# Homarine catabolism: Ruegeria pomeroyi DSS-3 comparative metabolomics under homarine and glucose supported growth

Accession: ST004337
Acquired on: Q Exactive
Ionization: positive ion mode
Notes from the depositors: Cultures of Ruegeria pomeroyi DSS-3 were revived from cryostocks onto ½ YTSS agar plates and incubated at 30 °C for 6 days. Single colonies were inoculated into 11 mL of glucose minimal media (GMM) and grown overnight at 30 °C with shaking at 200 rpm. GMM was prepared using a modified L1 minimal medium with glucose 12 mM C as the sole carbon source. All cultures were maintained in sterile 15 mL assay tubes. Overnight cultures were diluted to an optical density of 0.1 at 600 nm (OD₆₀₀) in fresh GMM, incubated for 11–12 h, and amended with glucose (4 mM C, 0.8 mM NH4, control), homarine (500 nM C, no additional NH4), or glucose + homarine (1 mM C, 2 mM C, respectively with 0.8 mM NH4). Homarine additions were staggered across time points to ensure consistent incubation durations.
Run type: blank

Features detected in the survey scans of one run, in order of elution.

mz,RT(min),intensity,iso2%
75.0763,20.61,2.0e4,-
264.1008,20.63,1.9e4,-
390.9641,20.64,2.0e4,-
112.1124,20.66,5.4e4,-
126.1028,20.66,1.4e4,-
183.1605,20.66,1.4e4,-
119.0834,20.66,1.3e4,-
80.0502,20.68,9.8e4,-
138.0914,20.69,6.5e4,-
61.0679,20.69,1.7e4,-
62.9825,20.71,1.1e5,-
181.1223,20.71,1.4e4,-
99.0922,20.74,1.4e4,-
82.0532,20.74,1.4e4,-
418.8945,20.76,1.7e4,-
420.3319,20.76,1.6e4,-
140.1071,20.76,1.4e4,-
172.0970,20.80,1.4e4,-
161.9989,20.80,1.3e4,-
138.1053,20.84,2.8e4,-
125.0381,20.85,5.6e4,-
126.0916,20.88,1.3e4,-
93.0408,20.90,1.7e4,-
321.9137,20.95,1.6e4,-
236.8974,20.97,1.5e4,-
140.0819,21.03,4.8e4,-
303.9030,21.13,1.5e4,-
98.0718,21.15,8.2e4,-
136.9499,21.15,3.9e4,-
74.0608,21.16,1.1e5,-
139.0867,21.16,1.6e4,-
172.0969,21.18,1.3e4,-
119.0834,21.29,1.4e4,-
185.9406,21.44,1.9e4,-
300.9429,21.44,1.6e4,-
414.8365,21.44,1.4e4,-
222.9655,21.45,3.3e4,-
105.0428,21.45,2.6e4,-
97.0514,21.47,1.3e4,-
259.9163,21.50,2.4e4,-
226.9671,21.50,1.5e4,-
82.0532,21.54,1.4e4,-
399.8910,21.55,2.3e4,-
182.9399,21.57,1.5e4,-
119.0832,21.63,1.6e4,-
216.0953,21.67,1.5e4,-
183.9394,21.68,1.7e4,-
125.0381,21.72,5.8e4,-
336.8594,21.72,2.1e4,-
98.9847,21.72,1.4e4,-
255.0976,21.81,3.8e4,-
203.0068,21.90,1.4e4,-
92.0375,21.98,1.3e5,-
100.0762,22.01,1.1e5,-
112.0621,22.01,6.1e4,-
107.0608,22.01,1.6e4,-
97.0514,22.01,1.4e4,-
80.0501,22.03,9.9e4,-
86.0970,22.03,1.5e4,-
179.0606,22.03,1.3e4,-
177.0547,22.04,1.2e5,-
120.0559,22.04,2.1e4,-
536.1651,22.06,1.3e4,-
77.0394,22.11,1.3e4,-
92.0374,22.14,1.4e5,-
392.2875,22.15,1.3e4,-
125.0824,22.19,3.9e4,-
250.1780,22.19,1.3e4,-
438.8421,22.19,1.3e4,-
136.9499,22.20,5.0e4,-
272.1427,22.20,3.4e4,-
234.9178,22.27,2.9e4,-
299.9427,22.27,1.4e4,-
185.1174,22.30,1.3e4,-
92.0375,22.32,1.3e5,-
119.0832,22.32,1.7e4,-
146.9256,22.38,1.4e4,-
150.0268,22.41,3.5e4,-
154.0863,22.43,1.5e4,-
223.0966,22.45,1.1e5,-
224.0999,22.49,1.7e4,-
125.0381,22.69,6.3e4,-
240.9183,22.69,1.4e4,-
160.9015,22.74,1.8e4,-
112.0622,22.76,5.2e4,-
120.0559,22.76,1.6e4,-
370.9821,22.77,2.3e4,-
239.9225,22.79,1.7e4,-
195.1224,22.79,1.4e4,-
86.0971,22.79,1.3e4,-
240.9567,22.80,2.1e4,-
216.0946,22.80,1.4e4,-
125.0381,22.82,7.3e4,-
418.8934,22.88,3.2e4,-
335.9448,22.88,1.4e4,-
121.0763,22.93,1.4e4,-
185.1175,22.93,1.4e4,-
375.9376,22.95,4.0e4,-
60.0674,22.96,3.1e4,-
109.0652,22.96,1.7e4,-
475.8856,22.96,1.3e4,-
379.9000,22.98,1.7e4,-
161.9989,23.06,2.2e4,-
141.0140,23.06,1.5e4,-
92.0374,23.11,7.5e4,-
179.0353,23.11,1.4e4,-
240.9983,23.12,1.7e4,-
308.8855,23.12,1.4e4,-
120.0238,23.14,5.2e4,-
374.9035,23.14,4.4e4,-
220.9255,23.14,2.8e4,-
144.0430,23.14,2.3e4,-
216.0953,23.14,1.8e4,-
120.9725,23.15,7.0e4,-
245.1320,23.15,3.1e4,-
284.8672,23.15,2.0e4,-
153.9578,23.15,1.8e4,-
343.8955,23.18,1.7e4,-
184.9201,23.18,1.5e4,-
171.1380,23.18,1.3e4,-
303.9029,23.20,2.4e4,-
226.9365,23.20,2.2e4,-
229.1436,23.20,1.3e4,-
304.9370,23.22,8.3e4,-
260.0107,23.22,1.4e4,-
217.0076,23.22,1.3e4,-
140.9716,23.23,2.0e4,-
252.8711,23.23,1.6e4,-
122.9700,23.23,1.5e4,-
243.9483,23.23,1.4e4,-
113.0713,23.25,9.0e4,-
154.9479,23.25,2.0e4,-
362.9277,23.26,1.6e4,-
335.9070,23.26,1.4e4,-
260.9976,23.28,1.5e4,-
181.0309,23.28,1.4e4,-
125.0381,23.30,9.7e4,-
217.9503,23.30,5.0e4,-
218.9843,23.30,4.4e4,-
188.9416,23.30,1.4e4,-
99.0922,23.30,1.3e4,-
154.0612,23.30,1.3e4,-
278.9032,23.33,1.5e4,-
198.9057,23.33,1.3e4,-
297.9602,23.34,4.8e4,-
164.9301,23.34,4.1e4,-
256.9837,23.34,2.9e4,-
218.9489,23.34,2.3e4,-
208.0395,23.34,1.5e4,-
475.8849,23.34,1.4e4,-
92.0374,23.36,4.5e4,-
238.8982,23.36,1.8e4,-
101.0602,23.36,1.5e4,-
300.9235,23.38,1.7e4,-
112.9316,23.38,1.6e4,-
182.0237,23.39,7.7e4,-
203.0068,23.39,2.2e4,-
126.0915,23.39,1.3e4,-
166.0463,23.41,3.6e4,-
123.0074,23.41,1.4e4,-
413.8845,23.42,1.4e4,-
124.0759,23.42,1.3e4,-
378.9009,23.44,3.4e4,-
190.9241,23.44,1.4e4,-
198.0011,23.46,7.1e4,-
255.9417,23.46,1.8e4,-
197.0169,23.47,7.4e4,-
487.8906,23.47,2.2e4,-
158.1177,23.47,2.2e4,-
120.0559,23.47,1.6e4,-
150.0914,23.47,1.5e4,-
247.9606,23.47,1.4e4,-
346.9821,23.49,3.2e4,-
280.9838,23.49,2.3e4,-
475.8849,23.49,1.6e4,-
351.9376,23.50,5.0e4,-
452.8813,23.50,3.5e4,-
275.9280,23.50,2.2e4,-
199.0060,23.50,1.6e4,-
186.9610,23.50,1.5e4,-
92.0712,23.50,1.5e4,-
99.0558,23.52,1.2e5,-
373.9455,23.52,2.9e4,-
164.0821,23.52,1.7e4,-
105.0428,23.52,1.6e4,-
185.1174,23.52,1.6e4,-
352.9213,23.52,1.6e4,-
160.0230,23.52,1.4e4,-
224.9659,23.52,1.4e4,-
92.0375,23.54,3.5e4,-
163.0295,23.55,1.7e4,-
171.1380,23.55,1.4e4,-
185.9407,23.57,1.9e4,-
393.9481,23.57,1.3e4,-
215.0276,23.58,1.3e4,-
181.9390,23.60,5.5e4,-
142.9482,23.60,5.4e4,-
173.0810,23.60,1.5e4,-
144.0656,23.60,1.4e4,-
165.0707,23.62,2.6e4,-
